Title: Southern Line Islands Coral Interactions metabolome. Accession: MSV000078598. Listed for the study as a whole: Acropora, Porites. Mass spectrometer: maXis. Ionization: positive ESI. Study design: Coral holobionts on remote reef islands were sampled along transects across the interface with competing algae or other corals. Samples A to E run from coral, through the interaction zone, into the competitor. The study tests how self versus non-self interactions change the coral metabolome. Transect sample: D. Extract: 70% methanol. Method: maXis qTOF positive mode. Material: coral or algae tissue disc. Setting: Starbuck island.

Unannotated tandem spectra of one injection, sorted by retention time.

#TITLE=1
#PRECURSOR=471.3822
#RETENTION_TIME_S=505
Peak m/z & relative abundance \\
284.1551 & 999 \\
220.1313 & 854 \\
469.3554 & 763 \\
210.9046 & 723 \\
134.0338 & 631 \\
277.1064 & 631 \\
123.1133 & 618 \\
251.0375 & 618 \\
187.0215 & 605 \\
399.1678 & 605 \\
172.1236 & 592 \\
318.0455 & 592 \\
351.1136 & 592 \\
187.1086 & 579 \\
197.0798 & 579 \\
307.1247 & 579 \\
379.8432 & 579 \\
133.0884 & 565 \\
177.1709 & 565 \\
182.0844 & 539 \\
363.1787 & 539 \\
413.8260 & 539 \\

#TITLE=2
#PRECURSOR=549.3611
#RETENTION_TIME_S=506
Peak m/z & relative abundance \\
437.2185 & 999 \\
336.1740 & 767 \\
378.2365 & 743 \\
489.3204 & 613 \\
547.3917 & 518 \\
276.1582 & 494 \\
377.1854 & 452 \\
153.0646 & 392 \\
248.1354 & 369 \\
546.2300 & 369 \\
196.1087 & 351 \\
322.1638 & 351 \\
547.3434 & 351 \\
279.1809 & 333 \\
365.1737 & 333 \\
547.3118 & 315 \\
237.1104 & 291 \\
265.0772 & 285 \\
511.2784 & 280 \\
336.2412 & 274 \\
358.1789 & 274 \\
513.4273 & 274 \\

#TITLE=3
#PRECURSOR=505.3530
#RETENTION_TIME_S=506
Peak m/z & relative abundance \\
503.3689 & 999 \\
503.2952 & 728 \\
447.2712 & 706 \\
199.9795 & 641 \\
443.3466 & 619 \\
503.3998 & 619 \\
385.2308 & 608 \\
389.2950 & 598 \\
265.1399 & 565 \\
250.1885 & 554 \\
271.1832 & 532 \\
306.2520 & 532 \\
365.2459 & 521 \\
502.3311 & 521 \\
263.1817 & 510 \\
392.1723 & 510 \\
403.1661 & 510 \\
371.1656 & 500 \\
124.1179 & 489 \\
448.2610 & 489 \\
333.2915 & 478 \\
394.1810 & 478 \\

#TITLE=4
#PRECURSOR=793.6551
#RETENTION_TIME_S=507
Peak m/z & relative abundance \\
221.1744 & 999 \\
250.1781 & 973 \\
266.1715 & 436 \\
362.2986 & 399 \\
236.1624 & 362 \\
408.3112 & 345 \\
406.2873 & 293 \\
222.1805 & 273 \\
251.1834 & 201 \\
220.1622 & 198 \\
407.2914 & 180 \\
267.1708 & 152 \\
164.0983 & 138 \\
184.0692 & 138 \\
405.3335 & 135 \\
136.0760 & 124 \\
404.3153 & 120 \\
405.2944 & 106 \\
363.3018 & 98 \\
150.0833 & 97 \\
249.1667 & 94 \\
211.1587 & 83 \\

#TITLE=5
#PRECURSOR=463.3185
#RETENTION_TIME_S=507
Peak m/z & relative abundance \\
461.3460 & 999 \\
461.2746 & 561 \\
351.1810 & 482 \\
399.3581 & 424 \\
271.1547 & 410 \\
423.2761 & 381 \\
239.1186 & 374 \\
123.0424 & 367 \\
123.1197 & 359 \\
177.1601 & 359 \\
332.3107 & 359 \\
443.3476 & 359 \\
393.2090 & 352 \\
337.1720 & 345 \\
418.3318 & 338 \\
261.3055 & 331 \\
331.2267 & 331 \\
390.1877 & 331 \\
422.3430 & 331 \\
403.2135 & 324 \\
179.0939 & 316 \\
209.0815 & 316 \\

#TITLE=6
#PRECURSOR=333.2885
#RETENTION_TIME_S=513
Peak m/z & relative abundance \\
107.0889 & 999 \\
331.2128 & 926 \\
224.1327 & 509 \\
105.0738 & 500 \\
165.1632 & 472 \\
166.9714 & 454 \\
314.2056 & 454 \\
96.9951 & 436 \\
331.2485 & 427 \\
121.0964 & 418 \\
221.1540 & 409 \\
183.0253 & 400 \\
207.1348 & 400 \\
215.1776 & 390 \\
131.0845 & 381 \\
313.1974 & 381 \\
171.0934 & 372 \\
123.1131 & 363 \\
231.0898 & 363 \\
296.1278 & 363 \\
152.1129 & 354 \\
159.1167 & 345 \\

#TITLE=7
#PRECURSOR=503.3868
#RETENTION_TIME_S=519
Peak m/z & relative abundance \\
501.3848 & 999 \\
193.0843 & 459 \\
232.1257 & 459 \\
313.2784 & 418 \\
156.1380 & 393 \\
156.9398 & 393 \\
157.0819 & 385 \\
223.0939 & 385 \\
389.2448 & 385 \\
448.9897 & 385 \\
251.1241 & 377 \\
233.1275 & 369 \\
289.1211 & 369 \\
301.1632 & 369 \\
401.1699 & 369 \\
160.1198 & 360 \\
259.1223 & 360 \\
293.1794 & 360 \\
460.4188 & 360 \\
377.3294 & 352 \\
383.2912 & 352 \\
233.1974 & 344 \\

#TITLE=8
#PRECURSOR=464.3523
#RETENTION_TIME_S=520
Peak m/z & relative abundance \\
250.1461 & 999 \\
208.1378 & 703 \\
278.1399 & 703 \\
260.1229 & 556 \\
191.1082 & 471 \\
341.0976 & 464 \\
333.9891 & 436 \\
133.1044 & 401 \\
151.1546 & 394 \\
235.0917 & 387 \\
411.3594 & 366 \\
252.1534 & 345 \\
109.0669 & 338 \\
181.1213 & 331 \\
278.2137 & 331 \\
405.1885 & 324 \\
123.0469 & 317 \\
163.0750 & 317 \\
189.0928 & 317 \\
247.0938 & 317 \\
323.1411 & 317 \\
404.3174 & 310 \\

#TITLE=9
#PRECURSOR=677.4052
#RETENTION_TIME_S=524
Peak m/z & relative abundance \\
675.3959 & 999 \\
675.4600 & 850 \\
675.4418 & 837 \\
675.4149 & 743 \\
222.1880 & 715 \\
291.1653 & 675 \\
263.1553 & 661 \\
322.8261 & 661 \\
253.1339 & 648 \\
277.1092 & 648 \\
421.3413 & 634 \\
226.9482 & 621 \\
437.1837 & 621 \\
386.6690 & 607 \\
117.0891 & 594 \\
337.1974 & 594 \\
365.2263 & 594 \\
475.1488 & 594 \\
648.6511 & 580 \\
295.1181 & 567 \\
390.2662 & 567 \\
463.3958 & 567 \\

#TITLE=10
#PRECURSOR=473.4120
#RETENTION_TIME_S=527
Peak m/z & relative abundance \\
153.0498 & 999 \\
305.0948 & 845 \\
306.1084 & 801 \\
471.3957 & 615 \\
109.1066 & 593 \\
172.1340 & 571 \\
433.3062 & 571 \\
362.1638 & 560 \\
319.1049 & 538 \\
417.2194 & 538 \\
471.3092 & 538 \\
304.2560 & 527 \\
388.3356 & 527 \\
431.2909 & 505 \\
93.0722 & 483 \\
95.0488 & 483 \\
175.0289 & 472 \\
404.3520 & 472 \\
233.1278 & 461 \\
307.1024 & 461 \\
361.1528 & 461 \\
419.2325 & 461 \\

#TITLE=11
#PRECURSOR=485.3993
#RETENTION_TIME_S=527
Peak m/z & relative abundance \\
254.2852 & 999 \\
434.7368 & 938 \\
276.2754 & 919 \\
250.1445 & 879 \\
342.8757 & 879 \\
350.0888 & 879 \\
367.2571 & 879 \\
401.3299 & 859 \\
158.9787 & 819 \\
237.0154 & 819 \\
411.2872 & 819 \\
161.0937 & 799 \\
275.1220 & 779 \\
345.1645 & 779 \\
483.2344 & 779 \\
263.1268 & 759 \\
347.1679 & 759 \\
115.0757 & 739 \\
181.0733 & 739 \\
332.2343 & 739 \\
385.2699 & 739 \\
186.9752 & 719 \\

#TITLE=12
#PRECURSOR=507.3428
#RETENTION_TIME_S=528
Peak m/z & relative abundance \\
507.3397 & 999 \\
505.3256 & 580 \\
109.0983 & 430 \\
505.4423 & 430 \\
265.1096 & 344 \\
504.3769 & 328 \\
64.0767 & 306 \\
164.0781 & 306 \\
504.4101 & 306 \\
153.0941 & 285 \\
159.0113 & 269 \\
259.2091 & 269 \\
233.1035 & 263 \\
177.1312 & 258 \\
297.1497 & 252 \\
367.0626 & 252 \\
433.2068 & 252 \\
311.0142 & 247 \\
207.0177 & 242 \\
391.3568 & 242 \\
179.1048 & 236 \\
272.1228 & 236 \\

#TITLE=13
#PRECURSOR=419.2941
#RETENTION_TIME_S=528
Peak m/z & relative abundance \\
417.3366 & 999 \\
417.2401 & 797 \\
359.2721 & 708 \\
331.1960 & 633 \\
117.9718 & 620 \\
305.1523 & 594 \\
275.1187 & 569 \\
335.2492 & 569 \\
137.1323 & 556 \\
278.1709 & 556 \\
155.0706 & 544 \\
306.1440 & 544 \\
399.2314 & 544 \\
123.1265 & 531 \\
161.0937 & 531 \\
277.1097 & 531 \\
345.2322 & 531 \\
348.2516 & 531 \\
400.7639 & 531 \\
249.1696 & 519 \\
417.2554 & 519 \\
109.0608 & 506 \\

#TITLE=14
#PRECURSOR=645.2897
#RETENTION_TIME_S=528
Peak m/z & relative abundance \\
585.2454 & 999 \\
613.2455 & 841 \\
584.3902 & 766 \\
402.3249 & 699 \\
601.2781 & 579 \\
643.4629 & 571 \\
569.2546 & 526 \\
550.4481 & 466 \\
627.2731 & 436 \\
394.2484 & 428 \\
291.2508 & 361 \\
560.3639 & 361 \\
484.3568 & 353 \\
219.1315 & 346 \\
267.1259 & 346 \\
385.2387 & 346 \\
222.1826 & 338 \\
304.9056 & 338 \\
512.3097 & 338 \\
133.0954 & 331 \\
277.1794 & 331 \\
547.3787 & 331 \\

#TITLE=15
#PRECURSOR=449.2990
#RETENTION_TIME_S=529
Peak m/z & relative abundance \\
447.2901 & 999 \\
279.1279 & 423 \\
235.1317 & 401 \\
169.0562 & 394 \\
335.1810 & 387 \\
126.0300 & 365 \\
403.2902 & 365 \\
216.1249 & 350 \\
347.1828 & 350 \\
289.1385 & 343 \\
111.1283 & 328 \\
226.9487 & 328 \\
90.9759 & 321 \\
166.1215 & 321 \\
180.9876 & 321 \\
249.1477 & 321 \\
95.0857 & 314 \\
320.2287 & 314 \\
193.1820 & 306 \\
92.9648 & 299 \\
97.0658 & 299 \\
113.0606 & 292 \\

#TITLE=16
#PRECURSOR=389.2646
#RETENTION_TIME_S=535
Peak m/z & relative abundance \\
344.8607 & 999 \\
337.1902 & 897 \\
242.1256 & 880 \\
175.0865 & 863 \\
387.2614 & 779 \\
239.0878 & 762 \\
307.1612 & 745 \\
386.2699 & 728 \\
387.1780 & 728 \\
149.0623 & 694 \\
213.0805 & 694 \\
329.1619 & 694 \\
331.1542 & 677 \\
123.1131 & 660 \\
287.1412 & 660 \\
311.1822 & 643 \\
149.0198 & 610 \\
158.9960 & 610 \\
245.1453 & 610 \\
282.2283 & 593 \\
324.1793 & 593 \\
140.0397 & 576 \\

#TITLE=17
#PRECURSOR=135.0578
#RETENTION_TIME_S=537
Peak m/z & relative abundance \\
121.0875 & 999 \\
120.0797 & 641 \\
104.0461 & 383 \\
108.0757 & 375 \\
122.0802 & 350 \\
117.0439 & 283 \\
97.9915 & 225 \\
93.0549 & 117 \\

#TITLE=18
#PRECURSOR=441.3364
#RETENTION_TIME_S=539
Peak m/z & relative abundance \\
181.0497 & 999 \\
141.0531 & 448 \\
109.0659 & 279 \\
153.0568 & 269 \\
137.0625 & 244 \\
182.0553 & 238 \\
111.0504 & 172 \\
304.1926 & 172 \\
113.0610 & 157 \\
157.0465 & 153 \\
110.0689 & 150 \\
164.0725 & 150 \\
293.1756 & 150 \\
161.1311 & 147 \\
138.0634 & 141 \\
172.9021 & 141 \\
254.0179 & 141 \\
405.3780 & 141 \\
135.0409 & 135 \\
151.1446 & 135 \\
184.0605 & 135 \\
123.0467 & 132 \\

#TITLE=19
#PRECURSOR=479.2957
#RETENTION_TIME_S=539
Peak m/z & relative abundance \\
477.4276 & 999 \\
477.3128 & 669 \\
477.2785 & 591 \\
123.0423 & 547 \\
405.3059 & 495 \\
228.2301 & 478 \\
177.0944 & 469 \\
436.2723 & 434 \\
107.0866 & 408 \\
137.1366 & 408 \\
93.0681 & 382 \\
123.1107 & 374 \\
218.9187 & 374 \\
349.2430 & 374 \\
392.2224 & 374 \\
179.0990 & 365 \\
476.3421 & 356 \\
111.1175 & 339 \\
173.0984 & 339 \\
407.1993 & 330 \\
348.2172 & 321 \\
389.2717 & 321 \\

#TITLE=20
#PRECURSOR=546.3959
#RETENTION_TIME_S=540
Peak m/z & relative abundance \\
544.3560 & 999 \\
183.0654 & 820 \\
543.4279 & 790 \\
434.2472 & 577 \\
437.2128 & 480 \\
333.1998 & 417 \\
489.3159 & 403 \\
377.1942 & 388 \\
165.0540 & 296 \\
447.3737 & 291 \\
319.2633 & 276 \\
529.3591 & 267 \\
137.1016 & 257 \\
319.1211 & 247 \\
170.9865 & 238 \\
404.2448 & 238 \\
445.3149 & 238 \\
457.3989 & 238 \\
510.7417 & 238 \\
71.0735 & 233 \\
307.1435 & 223 \\
544.4351 & 223 \\

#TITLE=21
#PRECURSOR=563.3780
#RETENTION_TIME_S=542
Peak m/z & relative abundance \\
503.2476 & 999 \\
531.2296 & 993 \\
503.3379 & 679 \\
226.9503 & 651 \\
531.2386 & 537 \\
391.2148 & 502 \\
560.3271 & 462 \\
561.3151 & 360 \\
561.4395 & 348 \\
504.2752 & 337 \\
518.7939 & 337 \\
561.3462 & 325 \\
199.9512 & 314 \\
220.0927 & 303 \\
448.2544 & 303 \\
322.1759 & 291 \\
219.1077 & 285 \\
284.2953 & 285 \\
363.2628 & 285 \\
194.0846 & 280 \\
520.2910 & 280 \\
560.5139 & 280 \\

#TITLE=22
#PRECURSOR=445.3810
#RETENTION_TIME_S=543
Peak m/z & relative abundance \\
443.3508 & 999 \\
109.1001 & 840 \\
333.2727 & 595 \\
172.1154 & 585 \\
211.1471 & 542 \\
282.1714 & 542 \\
143.1064 & 521 \\
149.1280 & 521 \\
177.1282 & 510 \\
319.1924 & 510 \\
436.1938 & 510 \\
163.1079 & 489 \\
355.1186 & 468 \\
223.0553 & 457 \\
215.1512 & 446 \\
343.2290 & 446 \\
371.1956 & 446 \\
289.2090 & 436 \\
177.0964 & 425 \\
387.2540 & 425 \\
389.2908 & 414 \\
277.1313 & 404 \\

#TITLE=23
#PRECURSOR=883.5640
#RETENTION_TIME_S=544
Peak m/z & relative abundance \\
629.2753 & 999 \\
503.4008 & 600 \\
335.2595 & 587 \\
459.3600 & 587 \\
472.1469 & 587 \\
149.0210 & 575 \\
277.1456 & 575 \\
405.2381 & 575 \\
676.3644 & 575 \\
421.3208 & 562 \\
434.9642 & 550 \\
540.8927 & 537 \\
679.4633 & 537 \\
474.4028 & 525 \\
275.1578 & 512 \\
291.1143 & 512 \\
353.3467 & 512 \\
654.8144 & 512 \\
614.3830 & 500 \\
335.1830 & 487 \\
364.3291 & 487 \\
429.0733 & 487 \\

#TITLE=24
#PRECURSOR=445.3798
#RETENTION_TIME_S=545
Peak m/z & relative abundance \\
380.2654 & 999 \\
136.1131 & 875 \\
123.0799 & 781 \\
192.0683 & 781 \\
315.1339 & 749 \\
443.3364 & 749 \\
107.9680 & 734 \\
405.1900 & 718 \\
118.1208 & 703 \\
159.1114 & 703 \\
191.1454 & 703 \\
365.1540 & 687 \\
263.2070 & 671 \\
275.1576 & 671 \\
287.0366 & 671 \\
287.1580 & 671 \\
319.1822 & 656 \\
221.1686 & 640 \\
260.1066 & 640 \\
305.1273 & 640 \\
345.1649 & 640 \\
174.0793 & 625 \\

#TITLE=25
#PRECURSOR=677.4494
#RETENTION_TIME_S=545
Peak m/z & relative abundance \\
505.2828 & 999 \\
226.9495 & 737 \\
675.4730 & 650 \\
506.2718 & 572 \\
107.9680 & 553 \\
565.3016 & 553 \\
313.1901 & 543 \\
424.4929 & 514 \\
469.3098 & 514 \\
207.0631 & 504 \\
618.3904 & 504 \\
674.4421 & 504 \\
321.1654 & 495 \\
153.0520 & 465 \\
387.9419 & 465 \\
465.2312 & 465 \\
483.2000 & 465 \\
551.3297 & 465 \\
209.1159 & 456 \\
218.9366 & 456 \\
334.9789 & 456 \\
115.0734 & 446 \\

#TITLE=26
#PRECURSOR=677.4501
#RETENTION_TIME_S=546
Peak m/z & relative abundance \\
505.2723 & 999 \\
618.4098 & 725 \\
477.3240 & 603 \\
617.4029 & 603 \\
675.5038 & 506 \\
674.4794 & 463 \\
674.5134 & 439 \\
235.0947 & 378 \\
619.3878 & 365 \\
134.1005 & 317 \\
149.1305 & 305 \\
261.1865 & 305 \\
276.1262 & 305 \\
315.2013 & 305 \\
547.4674 & 305 \\
313.1622 & 298 \\
642.5779 & 298 \\
662.3743 & 298 \\
612.4363 & 292 \\
186.1214 & 286 \\
297.1116 & 286 \\
396.2658 & 286 \\

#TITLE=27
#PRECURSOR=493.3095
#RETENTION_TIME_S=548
Peak m/z & relative abundance \\
491.3128 & 999 \\
280.1624 & 765 \\
193.0959 & 604 \\
491.3886 & 588 \\
236.1652 & 524 \\
135.1211 & 467 \\
473.3610 & 427 \\
120.0844 & 403 \\
152.9855 & 395 \\
196.9510 & 395 \\
433.3138 & 395 \\
121.1051 & 387 \\
235.2076 & 387 \\
335.1685 & 387 \\
490.3015 & 387 \\
109.1064 & 379 \\
253.1720 & 379 \\
318.7885 & 379 \\
240.2279 & 362 \\
275.1711 & 362 \\
337.2377 & 362 \\
295.2174 & 354 \\

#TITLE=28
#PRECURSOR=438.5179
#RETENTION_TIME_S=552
Peak m/z & relative abundance \\
214.2509 & 999 \\
242.2783 & 976 \\
239.0909 & 685 \\
249.1912 & 604 \\
295.1558 & 592 \\
151.1008 & 557 \\
358.8792 & 534 \\
137.1297 & 523 \\
191.1758 & 523 \\
287.1143 & 523 \\
281.0926 & 511 \\
326.9626 & 511 \\
378.3507 & 500 \\
435.2881 & 500 \\
347.1488 & 488 \\
377.1979 & 488 \\
151.1546 & 476 \\
253.0516 & 476 \\
186.2276 & 465 \\
291.1959 & 465 \\
159.1140 & 453 \\
177.1627 & 453 \\

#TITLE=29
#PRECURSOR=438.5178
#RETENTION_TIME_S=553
Peak m/z & relative abundance \\
214.2493 & 999 \\
149.1304 & 633 \\
311.9702 & 596 \\
360.3535 & 532 \\
309.1702 & 513 \\
109.0295 & 486 \\
107.0868 & 477 \\
239.1494 & 467 \\
123.1211 & 458 \\
237.1008 & 422 \\
151.0420 & 413 \\
190.0985 & 413 \\
186.2109 & 403 \\
249.1346 & 403 \\
314.7066 & 403 \\
341.2518 & 403 \\
215.2592 & 385 \\
306.1992 & 385 \\
413.9427 & 385 \\
110.1003 & 376 \\
251.1776 & 376 \\
351.1429 & 376 \\

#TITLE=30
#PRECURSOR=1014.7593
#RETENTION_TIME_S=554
Peak m/z & relative abundance \\
560.3923 & 999 \\
561.3954 & 674 \\
520.4904 & 231 \\
153.1234 & 195 \\
697.9901 & 195 \\
560.2402 & 183 \\
566.4380 & 183 \\
561.4799 & 179 \\
385.1676 & 171 \\
419.3256 & 171 \\
437.2295 & 171 \\
474.3119 & 171 \\
431.2158 & 166 \\
479.3165 & 166 \\
571.9177 & 166 \\
404.9098 & 162 \\
564.3936 & 162 \\
226.9482 & 158 \\
562.3480 & 158 \\
699.6580 & 158 \\
498.9142 & 150 \\
511.2580 & 150 \\
